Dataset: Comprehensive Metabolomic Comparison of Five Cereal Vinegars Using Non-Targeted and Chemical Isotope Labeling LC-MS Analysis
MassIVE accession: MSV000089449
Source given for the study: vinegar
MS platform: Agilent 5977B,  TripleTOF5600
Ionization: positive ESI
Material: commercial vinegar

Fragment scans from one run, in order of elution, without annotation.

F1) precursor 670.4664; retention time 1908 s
254.2617(2%)
256.2566(4%)
256.2681(15%)
368.7091(2%)
536.3627(5%)
536.3891(16%)
536.4126(23%)
670.4650(100%)

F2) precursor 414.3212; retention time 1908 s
165.0908(8%)
271.1502(100%)
323.2292(24%)

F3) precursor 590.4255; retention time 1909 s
85.1036(9%)
89.0619(16%)
121.0666(20%)
133.0884(20%)
177.1117(27%)
247.2109(22%)
291.2360(60%)
335.2552(9%)
447.2544(22%)
447.2740(22%)
573.3702(45%)
573.4099(90%)
590.4182(100%)

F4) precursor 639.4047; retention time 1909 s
639.3642(15%)
639.3878(20%)
639.4053(100%)
639.4552(5%)

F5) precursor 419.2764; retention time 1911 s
71.0859(1%)
85.0972(2%)
85.1063(2%)
149.0195(12%)
149.0291(6%)
419.2738(100%)

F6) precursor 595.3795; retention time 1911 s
267.0024(2%)
331.1839(5%)
355.0674(8%)
595.3727(100%)

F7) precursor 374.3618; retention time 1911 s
75.0449(7%)
88.0741(2%)
115.0417(4%)
270.0014(50%)
326.3427(27%)
358.0692(36%)
374.3614(100%)

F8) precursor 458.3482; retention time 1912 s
71.0900(5%)
89.0616(8%)
91.0571(7%)
121.0645(21%)
133.0878(8%)
147.0823(16%)
165.0889(13%)
165.0970(8%)
209.1203(16%)
247.2069(20%)
291.2388(11%)
315.1790(100%)
335.2607(4%)
441.3148(88%)
441.3369(6%)

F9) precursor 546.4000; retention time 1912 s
57.0730(4%)
89.0608(9%)
121.0628(8%)
133.0857(17%)
135.0837(4%)
165.0932(12%)
177.1126(11%)
209.1208(6%)
221.1368(7%)
291.2374(18%)
335.2549(10%)
359.2074(9%)
403.2297(27%)
529.3715(100%)
546.4041(71%)

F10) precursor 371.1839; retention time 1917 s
73.0481(22%)
129.0557(7%)
133.0120(4%)
178.9644(5%)
207.0342(5%)
222.9363(8%)
248.9854(15%)
250.9668(43%)
265.0207(12%)
266.9962(100%)
268.9728(5%)
281.0503(15%)
355.0703(37%)

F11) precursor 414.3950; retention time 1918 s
71.0864(6%)
89.0624(7%)
93.0719(7%)
121.0628(13%)
121.0695(7%)
165.0888(20%)
165.1053(5%)
185.1456(38%)
185.1583(12%)
209.1179(11%)
256.2552(17%)
256.2742(32%)
271.1509(100%)
369.1195(11%)
369.1374(24%)
397.3011(27%)
414.4008(65%)

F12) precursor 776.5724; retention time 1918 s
133.0900(6%)
177.1158(20%)
397.2205(10%)
591.3367(49%)
591.3711(4%)
591.3900(12%)
776.5697(100%)

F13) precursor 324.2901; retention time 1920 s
59.0503(4%)
62.0634(20%)
79.0545(10%)
81.0717(8%)
82.9896(10%)
101.0574(11%)
149.0228(63%)
173.0505(10%)
188.9732(10%)
201.0436(54%)
260.8154(6%)
279.0911(100%)

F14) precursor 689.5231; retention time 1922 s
89.0577(10%)
90.0659(2%)
133.0878(7%)
177.1109(7%)
221.1399(6%)
345.0021(2%)
358.0769(9%)
503.2878(16%)
503.3242(2%)
504.2899(10%)
504.3247(10%)
689.5132(100%)

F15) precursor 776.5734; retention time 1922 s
87.0421(1%)
89.0630(4%)
133.0856(7%)
177.1152(5%)
309.1890(4%)
371.2154(2%)
415.2645(1%)
503.3068(2%)
591.3406(17%)
591.3577(7%)
591.3770(1%)
759.5664(3%)
774.1013(1%)
776.5751(100%)

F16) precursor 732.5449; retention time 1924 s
89.0590(7%)
133.0845(10%)
177.1098(11%)
547.3016(4%)
547.3311(44%)
715.5379(7%)
732.5450(100%)

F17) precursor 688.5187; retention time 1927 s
89.0603(15%)
133.0881(21%)
177.1012(4%)
177.1117(12%)
265.1619(3%)
431.0889(7%)
459.2772(3%)
503.2988(41%)
503.3297(15%)
671.4719(3%)
688.5255(100%)

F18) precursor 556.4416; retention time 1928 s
89.0614(14%)
133.0868(21%)
177.1100(27%)
283.1686(13%)
327.1953(12%)
371.2247(100%)
556.4369(57%)

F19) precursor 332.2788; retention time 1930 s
91.0548(54%)
98.9858(48%)
156.9823(10%)
240.2647(100%)

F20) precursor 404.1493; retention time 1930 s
129.0173(14%)
216.0640(6%)
217.0563(100%)
230.0290(37%)
235.0593(6%)
261.0292(30%)
261.0529(26%)
296.0944(14%)
386.0856(8%)

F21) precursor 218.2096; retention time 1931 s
84.0815(26%)
128.1055(16%)
156.0958(7%)
182.1147(6%)
200.1256(100%)

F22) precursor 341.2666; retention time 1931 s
80.9498(8%)
91.0521(19%)
152.0601(100%)
165.0663(65%)
166.0824(11%)
175.0177(6%)
228.0970(53%)
229.0381(56%)
229.0550(20%)
247.0561(34%)

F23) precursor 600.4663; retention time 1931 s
89.0622(11%)
133.0854(22%)
177.1135(19%)
327.2023(4%)
371.2380(9%)
415.2576(83%)
583.4205(5%)
583.4393(8%)
600.4618(100%)

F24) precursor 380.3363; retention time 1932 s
57.0732(9%)
59.0508(14%)
71.0860(20%)
89.0572(29%)
89.0652(36%)
102.1312(10%)
133.0862(23%)
195.1226(100%)
363.3152(12%)

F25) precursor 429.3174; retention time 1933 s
95.0863(5%)
98.9834(2%)
126.9999(4%)
320.3096(4%)
338.3447(21%)
429.3123(100%)

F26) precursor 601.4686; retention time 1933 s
89.0584(11%)
178.1251(3%)
415.2267(11%)
415.2439(11%)
415.2653(32%)
416.2496(16%)
416.2621(8%)
601.4695(100%)

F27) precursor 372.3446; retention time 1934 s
73.0462(30%)
74.0501(8%)
133.0115(12%)
192.0023(9%)
248.9891(13%)
249.9798(12%)
250.9638(21%)
250.9783(10%)
251.9637(35%)
266.0174(23%)
266.9978(34%)
267.9988(100%)
268.9871(12%)
282.0440(21%)
311.2869(35%)
355.1060(13%)
356.0664(58%)
372.3445(20%)

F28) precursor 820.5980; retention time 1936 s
89.0596(4%)
803.5771(11%)
820.6007(100%)

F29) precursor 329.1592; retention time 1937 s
69.0021(12%)
80.9767(22%)
98.9834(100%)
111.0091(17%)
129.0173(52%)
133.0966(10%)
139.0051(41%)
157.0137(10%)
185.0805(26%)

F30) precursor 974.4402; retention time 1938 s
69.0355(55%)
155.0680(100%)
156.0739(27%)
241.1001(51%)
241.1250(45%)
346.1731(20%)
585.2375(71%)
690.2919(19%)

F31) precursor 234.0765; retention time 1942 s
55.0568(8%)
70.0682(11%)
72.0836(5%)
84.0823(26%)
84.9604(7%)
113.0803(11%)
118.0647(9%)
155.0677(13%)
173.0783(14%)
198.1149(11%)
216.1194(100%)
216.1519(8%)

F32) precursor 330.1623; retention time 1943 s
71.0861(23%)
91.0530(35%)
98.9826(100%)
207.1293(27%)
312.3399(76%)

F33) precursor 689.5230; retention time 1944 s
89.0631(7%)
133.0818(10%)
221.1340(4%)
672.4893(100%)
672.5061(14%)

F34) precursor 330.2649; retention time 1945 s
57.0701(9%)
70.0671(10%)
98.9847(57%)
133.0934(7%)
174.8581(31%)
312.3212(100%)

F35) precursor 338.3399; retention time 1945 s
67.0571(8%)
80.9479(13%)
114.0972(10%)
135.1207(50%)
201.0439(7%)
293.1129(100%)
296.1504(16%)
303.3041(41%)
338.3401(26%)

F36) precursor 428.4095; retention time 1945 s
70.0639(2%)
71.0879(1%)
95.0917(2%)
102.0933(2%)
199.1720(26%)
227.1975(21%)
228.2302(16%)
256.2631(21%)
274.2668(2%)
428.4132(100%)

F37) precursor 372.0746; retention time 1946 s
73.0478(31%)
74.0452(7%)
83.0585(5%)
129.0574(5%)
147.0598(5%)
149.0426(5%)
248.9880(13%)
249.9760(6%)
250.9650(11%)
250.9811(6%)
251.9686(53%)
266.0192(7%)
267.0004(17%)
268.0016(100%)
269.9796(4%)
282.0542(22%)
340.0438(5%)
356.0673(50%)

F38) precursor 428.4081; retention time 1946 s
57.0719(2%)
70.0683(3%)
88.0785(2%)
121.1058(1%)
199.1631(18%)
227.2012(19%)
228.2302(25%)
256.2639(26%)
428.4107(100%)

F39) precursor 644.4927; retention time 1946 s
57.0706(1%)
89.0600(5%)
133.0837(11%)
133.0923(2%)
177.1147(13%)
257.2486(7%)
459.2559(5%)
459.2915(5%)
627.4575(14%)
627.4874(14%)
644.4872(100%)

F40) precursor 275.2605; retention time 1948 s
55.9411(32%)
77.0447(12%)
129.0684(16%)
202.0403(100%)
257.2726(90%)

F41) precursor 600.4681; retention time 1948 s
89.0555(5%)
89.0640(5%)
133.0849(28%)
213.2211(11%)
257.2496(20%)
415.2572(25%)
415.2742(7%)
583.4128(26%)
583.4425(83%)
600.4602(100%)

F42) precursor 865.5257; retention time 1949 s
131.0806(17%)
177.1129(4%)
329.1844(34%)
744.4271(100%)
848.4927(89%)

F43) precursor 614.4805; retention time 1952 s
89.0570(12%)
177.1019(17%)
283.0513(100%)
357.0769(97%)
358.0603(73%)
359.0664(48%)

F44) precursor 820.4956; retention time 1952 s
89.0653(18%)
105.0674(49%)
133.0903(31%)
177.1150(26%)
225.1324(19%)
251.1277(10%)
251.1456(10%)
313.1739(45%)
329.1799(17%)
329.2004(17%)
373.2227(19%)
477.2795(28%)
549.4838(23%)
595.3011(31%)
595.3492(70%)
699.4046(68%)
699.4307(68%)
803.4780(100%)

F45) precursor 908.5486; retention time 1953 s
89.0600(2%)
105.0716(2%)
133.0890(3%)
177.1009(2%)
177.1160(7%)
225.1225(9%)
251.1433(2%)
329.1904(11%)
371.1834(3%)
373.2149(9%)
431.0940(2%)
683.3962(6%)
787.4333(6%)
787.4854(7%)
891.4822(8%)
891.5126(5%)
891.5356(17%)
908.5565(100%)

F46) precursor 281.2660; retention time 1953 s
57.0743(9%)
69.0697(6%)
78.0463(16%)
81.0725(15%)
105.0660(9%)
105.0776(9%)
107.0885(6%)
125.0954(6%)
149.0250(45%)
150.0266(100%)
151.0288(95%)
172.0367(19%)
191.0072(12%)
203.0494(19%)
207.0309(12%)
248.9819(32%)
264.2355(14%)
265.0264(33%)

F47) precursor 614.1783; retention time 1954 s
73.0500(12%)
221.0788(26%)
223.0799(16%)
269.0086(52%)
270.0039(35%)
283.0503(59%)
328.9636(25%)
355.0567(20%)
355.0835(20%)
356.0601(20%)
357.0635(93%)
358.0454(13%)
359.0755(40%)
403.9803(21%)
404.9746(25%)
415.2465(64%)
614.1693(61%)
614.1863(100%)

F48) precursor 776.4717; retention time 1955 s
105.0710(15%)
133.0897(19%)
177.1197(5%)
183.1026(11%)
209.1288(6%)
225.1239(21%)
251.1443(14%)
551.2816(37%)
655.3740(100%)
655.3982(75%)
759.3880(22%)
759.4565(59%)
776.4639(87%)

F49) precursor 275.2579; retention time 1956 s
70.0649(24%)
71.0874(36%)
201.0490(40%)
202.0548(100%)
257.2646(68%)

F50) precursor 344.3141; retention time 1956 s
88.0796(4%)
98.9797(19%)
106.0893(32%)
283.2614(100%)
327.0831(34%)

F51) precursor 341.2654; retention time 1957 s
91.0589(9%)
150.0423(2%)
151.0541(5%)
152.0631(26%)
162.0991(4%)
165.0722(8%)
228.0899(9%)
228.1046(3%)
229.0298(7%)
229.0363(3%)
247.0498(16%)
341.2665(100%)

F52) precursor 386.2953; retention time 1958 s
71.0897(5%)
91.0575(7%)
341.0815(35%)
341.1062(20%)
369.1266(7%)
386.2997(100%)

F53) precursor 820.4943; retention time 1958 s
225.1239(42%)
225.1337(21%)
251.1418(17%)
463.2600(30%)
595.3561(86%)
699.4031(87%)
803.4676(100%)

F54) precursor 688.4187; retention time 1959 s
89.0596(21%)
105.0688(13%)
133.0857(16%)
177.1071(25%)
268.9996(13%)
342.0160(29%)
356.0745(26%)
357.0618(20%)
359.2171(18%)
431.1025(13%)
433.0842(19%)
463.2658(13%)
463.2799(67%)
477.2853(14%)
567.3112(16%)
567.3305(68%)
671.4052(32%)
688.4274(100%)

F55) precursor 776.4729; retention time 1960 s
89.0576(7%)
105.0715(10%)
225.1158(17%)
267.1812(25%)
329.1747(41%)
655.3919(77%)
759.4097(100%)

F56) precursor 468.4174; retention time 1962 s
89.0621(37%)
95.0883(12%)
121.0997(26%)
133.0841(100%)
147.1236(26%)
169.2007(4%)
177.1075(12%)
283.1663(16%)
283.1826(42%)
407.3316(6%)
451.3476(46%)
451.3734(63%)
451.4550(7%)

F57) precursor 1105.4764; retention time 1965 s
155.0643(3%)
241.0996(2%)
1105.4712(100%)

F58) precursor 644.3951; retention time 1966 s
89.0613(21%)
105.0695(17%)
133.0800(15%)
165.0915(8%)
177.1116(17%)
225.1281(10%)
255.1442(7%)
315.1858(49%)
419.2420(59%)
459.2599(25%)
459.2933(16%)
523.2667(8%)
523.2990(66%)
627.3555(8%)
627.3859(19%)
627.4474(8%)
627.4792(8%)
644.3989(100%)

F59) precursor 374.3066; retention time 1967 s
74.0510(38%)
225.9416(22%)
251.9648(18%)
253.9620(18%)
253.9766(18%)
268.9895(56%)
269.9851(59%)
270.0140(12%)
358.0771(100%)

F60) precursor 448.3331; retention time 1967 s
89.0609(5%)
139.0007(19%)
149.0178(20%)
149.0230(52%)
150.0175(7%)
150.0297(38%)
157.0174(48%)
185.0794(100%)
213.0807(8%)
224.0734(8%)
285.2300(56%)
329.1497(20%)
